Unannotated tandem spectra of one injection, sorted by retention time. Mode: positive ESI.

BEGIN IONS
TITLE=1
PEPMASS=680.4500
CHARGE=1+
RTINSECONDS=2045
662.453 999
624.398 427
596.391 218
184.011 147
500.472 145
262.205 95
606.390 70
608.396 70
184.993 55
518.488 55
623.355 51
186.085 37
595.377 36
568.364 30
663.506 19
552.337 17
607.547 14
605.391 13
502.479 12
END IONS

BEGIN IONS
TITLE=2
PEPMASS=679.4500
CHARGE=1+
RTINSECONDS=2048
661.470 999
184.055 605
623.438 536
595.416 210
185.053 146
605.416 80
607.398 71
567.362 59
186.016 36
662.495 28
551.422 19
577.445 12
END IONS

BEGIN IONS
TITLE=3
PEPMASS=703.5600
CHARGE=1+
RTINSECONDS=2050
184.031 999
185.001 232
685.512 182
186.025 82
671.489 44
645.453 27
647.496 18
686.556 14
672.786 10
483.284 10
END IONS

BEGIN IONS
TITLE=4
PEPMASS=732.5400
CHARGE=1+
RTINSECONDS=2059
184.008 999
185.000 294
186.035 116
END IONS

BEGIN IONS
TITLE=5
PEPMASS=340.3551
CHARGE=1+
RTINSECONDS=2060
322.302 999
304.308 430
323.304 291
265.227 270
284.202 184
266.228 141
305.337 134
247.264 106
135.088 76
283.279 75
95.112 70
321.303 64
177.200 59
269.309 57
163.156 53
149.148 52
121.160 48
213.234 47
255.297 45
END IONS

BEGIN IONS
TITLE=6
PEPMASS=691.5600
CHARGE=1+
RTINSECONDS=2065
184.011 999
184.994 365
673.530 221
185.994 142
635.489 30
674.433 16
550.516 14
221.152 14
567.547 11
END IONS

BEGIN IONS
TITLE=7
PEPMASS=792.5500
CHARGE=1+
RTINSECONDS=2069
607.575 999
184.001 523
606.555 160
605.568 126
774.582 68
651.505 54
792.550 21
401.309 16
593.624 14
733.419 13
609.224 13
521.453 12
403.255 10
END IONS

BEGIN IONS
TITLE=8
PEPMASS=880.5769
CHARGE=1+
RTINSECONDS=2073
184.001 999
556.525 899
821.520 288
862.571 178
793.530 134
718.565 121
681.675 100
621.486 99
538.506 69
697.480 58
570.442 52
820.483 46
863.521 45
806.620 37
550.440 35
605.697 35
568.343 27
695.658 25
283.054 24
744.648 23
814.041 23
286.972 20
607.509 20
822.511 20
782.622 18
824.590 17
775.240 16
552.346 14
END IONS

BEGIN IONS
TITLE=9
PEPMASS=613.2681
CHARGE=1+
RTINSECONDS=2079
596.157 999
239.177 406
557.343 210
339.953 161
327.279 80
594.827 54
596.761 44
556.407 35
501.360 19
488.556 16
489.409 14
269.076 13
298.307 11
356.149 11
END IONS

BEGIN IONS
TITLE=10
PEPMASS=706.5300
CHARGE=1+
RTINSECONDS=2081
184.007 999
185.016 287
186.024 115
688.535 37
650.414 24
339.968 12
689.643 10
END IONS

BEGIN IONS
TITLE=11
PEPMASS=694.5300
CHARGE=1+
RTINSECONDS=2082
183.995 999
184.992 320
185.974 147
638.359 145
336.178 109
570.512 62
337.263 52
676.528 48
359.222 31
553.479 14
637.401 14
610.442 13
582.409 13
END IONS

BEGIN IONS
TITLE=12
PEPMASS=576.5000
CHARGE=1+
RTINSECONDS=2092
298.277 999
576.503 981
219.108 143
520.423 105
305.163 95
558.483 50
299.288 38
316.292 14
559.384 13
272.281 12
END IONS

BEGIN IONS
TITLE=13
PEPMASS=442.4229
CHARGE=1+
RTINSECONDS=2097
298.283 999
171.109 452
270.238 298
199.140 166
299.233 115
387.192 80
424.392 79
316.300 74
260.219 69
425.362 45
386.278 36
271.308 34
172.164 26
288.321 24
242.222 23
244.292 22
256.288 17
284.178 16
283.171 13
269.245 12
423.513 12
200.226 11
385.260 11
END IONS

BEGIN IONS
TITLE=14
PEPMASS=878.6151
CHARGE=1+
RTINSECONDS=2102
819.489 999
860.614 586
695.536 199
536.466 156
820.534 107
861.606 49
184.052 46
696.447 34
693.590 34
554.551 25
679.555 22
698.560 22
579.604 17
777.554 15
605.579 15
804.648 13
791.597 13
716.592 11
518.597 11
END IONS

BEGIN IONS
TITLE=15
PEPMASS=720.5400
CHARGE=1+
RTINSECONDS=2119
184.001 999
184.990 276
362.194 186
702.513 99
185.999 97
359.208 60
596.454 18
336.168 16
579.540 14
360.181 14
664.517 10
END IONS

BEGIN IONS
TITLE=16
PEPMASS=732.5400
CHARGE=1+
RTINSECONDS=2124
184.009 999
184.995 262
186.003 115
714.449 26
715.476 16
482.458 13
578.587 12
END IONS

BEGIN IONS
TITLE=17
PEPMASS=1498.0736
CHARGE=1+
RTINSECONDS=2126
780.582 999
718.564 825
794.678 147
732.569 129
806.613 82
1439.093 80
963.657 58
692.582 58
901.774 47
865.630 15
719.802 12
781.694 12
END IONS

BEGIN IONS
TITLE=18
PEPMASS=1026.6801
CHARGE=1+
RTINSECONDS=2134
1008.710 999
1026.688 215
522.551 198
864.739 111
540.671 98
862.791 71
521.616 70
846.764 64
520.493 57
841.718 53
702.482 51
684.771 46
539.566 33
683.595 32
863.882 29
418.390 28
1010.462 25
538.896 25
265.214 23
967.843 21
939.607 20
1009.701 20
984.310 20
991.556 19
970.545 19
651.165 18
1001.471 18
936.775 17
END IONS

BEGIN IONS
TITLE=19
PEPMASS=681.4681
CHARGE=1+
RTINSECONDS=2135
663.481 999
561.351 584
543.347 330
625.400 280
545.359 239
557.454 104
259.014 53
607.452 52
251.096 52
393.238 51
597.391 47
411.329 46
501.557 41
277.044 38
624.417 37
199.021 36
229.121 34
267.233 28
169.100 26
183.945 24
279.136 24
519.525 23
569.380 21
673.148 18
243.031 16
397.139 16
664.603 15
262.178 13
END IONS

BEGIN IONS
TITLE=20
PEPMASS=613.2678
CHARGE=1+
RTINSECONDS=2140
596.120 999
557.359 800
239.148 409
339.950 141
327.248 104
501.282 66
594.670 46
596.852 41
556.391 30
221.128 20
358.141 19
269.159 19
239.782 18
351.115 13
389.123 11
539.361 11
357.082 11
555.447 10
325.300 10
END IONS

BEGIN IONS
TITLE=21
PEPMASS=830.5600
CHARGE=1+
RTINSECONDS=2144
184.003 999
771.485 632
770.486 520
631.568 273
645.653 222
668.672 217
647.483 113
812.646 91
646.537 76
772.545 56
510.443 36
769.432 32
185.018 29
630.629 25
813.618 22
811.985 20
648.409 18
283.121 16
526.349 15
629.623 14
550.288 14
724.900 11
756.507 10
END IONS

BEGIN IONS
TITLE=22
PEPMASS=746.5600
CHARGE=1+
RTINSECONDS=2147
183.996 999
388.231 475
184.990 266
728.473 130
359.242 120
185.991 102
386.219 99
605.547 75
622.403 52
408.280 30
361.311 30
729.413 29
362.289 18
387.307 17
390.302 17
364.352 16
339.243 16
360.293 14
492.398 13
592.618 11
463.301 11
561.586 11
730.845 11
383.288 10
END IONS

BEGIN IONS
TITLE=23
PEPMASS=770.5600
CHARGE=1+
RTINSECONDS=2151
184.023 999
185.009 287
646.500 162
185.997 105
629.575 80
752.523 51
753.647 35
386.202 34
711.481 26
485.437 26
269.203 22
647.483 19
585.526 16
483.427 16
459.231 13
484.369 13
385.322 12
563.619 12
392.366 11
627.654 10
735.639 10
END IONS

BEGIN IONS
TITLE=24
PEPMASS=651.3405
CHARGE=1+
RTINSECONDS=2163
634.220 999
295.232 749
595.352 607
321.964 390
277.218 85
184.009 81
341.259 66
356.969 60
539.305 41
594.354 41
632.614 38
193.103 29
367.236 21
459.283 21
403.234 16
185.012 13
181.102 13
195.116 13
293.242 10
END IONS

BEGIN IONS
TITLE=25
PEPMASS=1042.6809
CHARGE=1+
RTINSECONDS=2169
556.514 999
880.674 257
718.591 233
538.520 130
1024.859 96
308.161 18
757.844 17
557.220 17
727.568 15
559.019 15
1023.466 15
651.429 13
881.906 12
682.586 12
499.242 12
266.302 12
825.632 11
995.088 11
968.639 10
712.506 10
701.207 10
END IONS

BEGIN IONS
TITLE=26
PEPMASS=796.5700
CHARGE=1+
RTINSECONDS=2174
183.976 999
184.979 268
655.510 132
778.532 100
185.967 83
459.309 71
436.253 47
779.565 45
405.260 33
392.328 32
611.532 25
595.443 24
583.536 21
737.491 20
628.502 19
523.516 16
672.519 16
722.492 16
551.529 14
460.359 12
361.207 10
509.426 10
457.328 10
END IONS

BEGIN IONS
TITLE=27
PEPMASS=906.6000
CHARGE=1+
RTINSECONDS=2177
646.538 999
888.698 803
889.691 360
847.642 301
860.570 214
624.992 198
664.675 160
668.519 139
846.566 130
567.434 117
805.599 117
877.913 108
286.968 108
283.107 105
808.753 100
606.517 98
723.554 97
663.673 96
650.603 95
721.525 94
628.565 92
655.387 92
738.691 83
494.096 81
874.469 78
645.525 78
648.594 76
478.466 75
END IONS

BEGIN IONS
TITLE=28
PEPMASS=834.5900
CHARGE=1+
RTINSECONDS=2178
184.011 999
649.510 424
747.522 421
185.008 238
748.533 113
647.495 111
816.659 106
563.419 76
676.519 70
675.448 67
627.513 58
775.565 54
186.080 54
650.510 48
207.928 37
788.630 36
692.529 32
508.454 23
678.575 21
736.651 20
565.499 19
817.650 17
548.393 17
261.989 16
774.677 16
689.540 16
628.552 15
547.433 14
END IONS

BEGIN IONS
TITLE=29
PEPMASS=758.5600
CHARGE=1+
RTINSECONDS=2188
183.998 999
184.989 269
186.009 111
699.491 49
740.620 19
634.518 14
604.667 14
617.591 12
END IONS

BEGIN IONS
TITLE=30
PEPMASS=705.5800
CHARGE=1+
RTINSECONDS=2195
183.982 999
184.969 289
687.557 157
185.962 107
END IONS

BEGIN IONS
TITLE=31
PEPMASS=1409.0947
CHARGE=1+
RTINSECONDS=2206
889.623 999
706.552 819
703.580 679
705.616 120
704.606 115
888.766 107
720.561 69
887.734 56
886.616 38
717.616 38
685.626 27
1350.034 19
830.667 17
809.714 12
890.644 12
707.694 11
END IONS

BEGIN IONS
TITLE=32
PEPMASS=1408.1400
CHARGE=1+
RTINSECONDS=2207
704.583 999
887.674 650
705.587 517
703.558 515
888.651 472
886.674 261
718.659 39
686.603 38
717.691 20
886.036 18
685.658 16
807.883 15
687.717 15
706.769 12
889.467 12
719.667 11
890.550 11
367.206 11
END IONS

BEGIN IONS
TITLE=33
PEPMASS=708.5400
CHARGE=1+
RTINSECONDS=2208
184.001 999
185.009 310
186.024 137
350.228 83
652.421 41
359.222 27
690.577 22
END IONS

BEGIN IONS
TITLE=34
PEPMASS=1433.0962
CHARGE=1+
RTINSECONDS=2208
913.577 999
730.514 773
703.574 570
744.554 64
717.550 33
1373.961 20
914.507 17
685.645 16
886.753 15
END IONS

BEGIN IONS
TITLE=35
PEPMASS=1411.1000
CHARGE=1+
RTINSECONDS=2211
890.649 999
891.618 755
707.549 700
704.584 588
706.577 498
889.652 429
708.547 426
705.591 376
703.607 331
721.592 90
722.580 56
720.579 44
718.564 39
719.552 26
686.531 25
1352.144 23
888.717 22
717.687 17
687.562 17
810.730 16
887.738 14
811.604 10
832.575 10
END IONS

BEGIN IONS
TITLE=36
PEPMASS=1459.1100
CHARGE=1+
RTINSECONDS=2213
939.614 999
756.547 807
703.563 545
770.585 93
717.669 37
940.665 23
938.671 21
859.667 20
757.431 17
685.585 16
704.279 16
1400.029 15
880.551 14
886.727 12
END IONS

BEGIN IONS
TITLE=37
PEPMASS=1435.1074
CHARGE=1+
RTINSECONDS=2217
915.614 999
732.561 739
703.573 623
914.688 88
746.661 83
731.656 77
704.563 61
730.585 39
705.535 37
913.844 34
1376.140 24
717.573 24
916.391 23
835.747 21
685.625 17
886.765 16
856.568 12
733.586 11
728.361 10
END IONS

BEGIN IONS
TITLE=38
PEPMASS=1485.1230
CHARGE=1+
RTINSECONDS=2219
965.650 999
782.574 832
703.575 519
781.607 129
964.644 111
796.599 71
780.560 58
704.656 55
705.701 31
717.728 24
963.629 23
886.561 23
906.727 20
966.643 17
783.450 16
779.607 16
1426.168 16
885.664 15
778.662 13
END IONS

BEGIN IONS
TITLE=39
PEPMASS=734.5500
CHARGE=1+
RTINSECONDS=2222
184.031 999
185.011 267
186.017 101
376.242 79
359.245 26
716.480 22
340.086 12
377.313 11
END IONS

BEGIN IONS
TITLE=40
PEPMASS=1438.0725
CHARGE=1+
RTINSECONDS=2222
732.574 999
706.533 885
746.565 137
720.616 125
917.660 100
733.567 81
1379.091 74
734.553 74
918.609 65
915.593 64
705.600 61
704.562 57
707.590 56
889.587 53
916.637 51
731.634 50
735.614 35
730.643 26
703.540 26
708.649 20
817.717 18
747.618 12
791.549 11
END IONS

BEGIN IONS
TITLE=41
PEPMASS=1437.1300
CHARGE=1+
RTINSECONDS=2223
916.644 999
917.664 848
733.571 745
704.590 653
734.562 615
915.657 392
703.570 388
732.557 382
705.595 315
707.550 279
730.543 223
706.561 208
731.583 171
747.579 112
746.625 52
914.904 46
1378.113 45
748.530 44
745.572 41
720.598 36
718.641 32
721.634 31
719.578 26
717.608 25
918.738 24
685.727 20
744.722 20
890.709 18
END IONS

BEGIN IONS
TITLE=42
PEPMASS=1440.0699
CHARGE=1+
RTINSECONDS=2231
733.581 999
707.551 860
734.576 657
732.571 588
706.562 577
708.559 473
747.630 127
721.574 122
1381.112 116
748.694 86
720.603 79
722.564 79
746.544 67
916.669 54
917.684 43
890.645 41
891.618 32
735.518 26
889.714 23
915.629 23
919.625 21
818.691 17
1380.235 13
918.707 13
792.699 13
831.660 11
793.676 11
END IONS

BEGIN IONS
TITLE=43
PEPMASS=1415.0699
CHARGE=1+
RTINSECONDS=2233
707.561 999
708.561 955
709.564 451
706.525 443
721.593 133
722.571 130
723.630 70
891.756 67
720.612 66
1356.041 62
890.658 55
892.619 33
793.692 17
794.694 13
792.746 13
889.662 12
894.648 10
END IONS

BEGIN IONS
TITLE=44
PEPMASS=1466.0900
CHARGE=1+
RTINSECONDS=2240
733.574 999
734.570 603
732.561 565
747.616 151
748.596 96
746.661 75
1407.054 67
916.781 54
917.754 41
760.695 37
707.610 30
706.612 29
759.631 27
915.684 24
758.643 17
818.670 16
819.694 13
735.606 11
708.647 10
END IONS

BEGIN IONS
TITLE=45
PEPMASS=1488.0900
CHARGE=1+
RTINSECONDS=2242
782.580 999
706.552 679
756.535 644
732.583 545
796.538 138
770.586 109
720.525 90
1429.069 86
783.486 69
707.565 67
784.573 65
746.684 64
781.578 63
968.752 56
967.749 53
965.682 47
939.714 45
966.741 36
780.650 34
889.595 28
704.636 21
785.774 20
703.603 20
915.681 19
708.552 17
754.625 15
705.596 14
734.734 14
END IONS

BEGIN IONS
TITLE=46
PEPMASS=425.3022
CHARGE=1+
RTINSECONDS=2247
369.228 999
203.098 360
257.092 265
313.149 187
175.102 82
233.156 64
407.288 46
204.108 35
397.310 33
243.066 32
368.246 32
165.033 27
221.082 23
205.109 22
247.143 20
311.178 16
367.223 16
425.298 15
151.025 13
273.197 13
161.074 13
149.038 12
END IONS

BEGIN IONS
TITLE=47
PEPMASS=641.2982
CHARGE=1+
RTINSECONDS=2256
624.223 999
267.227 619
584.367 366
340.000 205
585.377 194
583.362 41
249.232 35
528.317 32
622.751 27
420.258 22
476.421 17
529.298 15
419.324 11
END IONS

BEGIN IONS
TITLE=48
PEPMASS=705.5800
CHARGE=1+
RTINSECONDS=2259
184.034 999
185.010 263
687.514 185
186.105 142
END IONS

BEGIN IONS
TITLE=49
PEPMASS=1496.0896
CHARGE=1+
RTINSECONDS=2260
764.579 999
732.562 817
746.565 125
778.582 110
915.594 62
1437.169 51
790.598 47
947.644 44
706.649 22
733.521 20
817.731 14
765.805 13
849.727 12
524.358 12
END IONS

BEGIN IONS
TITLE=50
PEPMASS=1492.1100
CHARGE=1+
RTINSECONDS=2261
759.588 999
733.554 881
760.576 650
758.586 542
732.561 536
734.562 464
773.586 152
747.578 121
1433.097 105
748.667 88
774.593 84
772.561 81
746.652 67
942.667 53
916.648 52
943.677 43
917.721 29
915.589 21
941.673 20
1432.419 19
819.749 11
817.703 10
END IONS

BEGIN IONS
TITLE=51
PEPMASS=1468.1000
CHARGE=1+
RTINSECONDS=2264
734.605 999
735.592 752
733.581 690
736.588 282
732.606 252
748.603 159
947.669 122
765.559 122
948.711 120
747.660 108
749.685 102
764.635 83
1409.142 80
704.691 78
703.739 76
917.731 55
918.729 52
761.654 41
746.704 40
750.681 32
916.769 32
708.619 31
760.753 31
919.734 28
707.685 26
762.509 25
759.601 23
709.544 19
END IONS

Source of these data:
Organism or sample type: Homo sapiens
Mass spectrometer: LTQ Orbitrap Velos
Preparation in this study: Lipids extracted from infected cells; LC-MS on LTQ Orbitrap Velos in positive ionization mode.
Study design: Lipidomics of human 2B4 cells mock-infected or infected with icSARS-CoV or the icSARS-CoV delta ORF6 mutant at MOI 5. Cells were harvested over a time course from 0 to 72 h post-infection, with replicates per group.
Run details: treatment: mock infection; strain: 2B4; dose: MOI 5; time: 12 h post-infection; material: cells; method: lipidomics, positive ionization, LTQ Orbitrap Velos
Dataset: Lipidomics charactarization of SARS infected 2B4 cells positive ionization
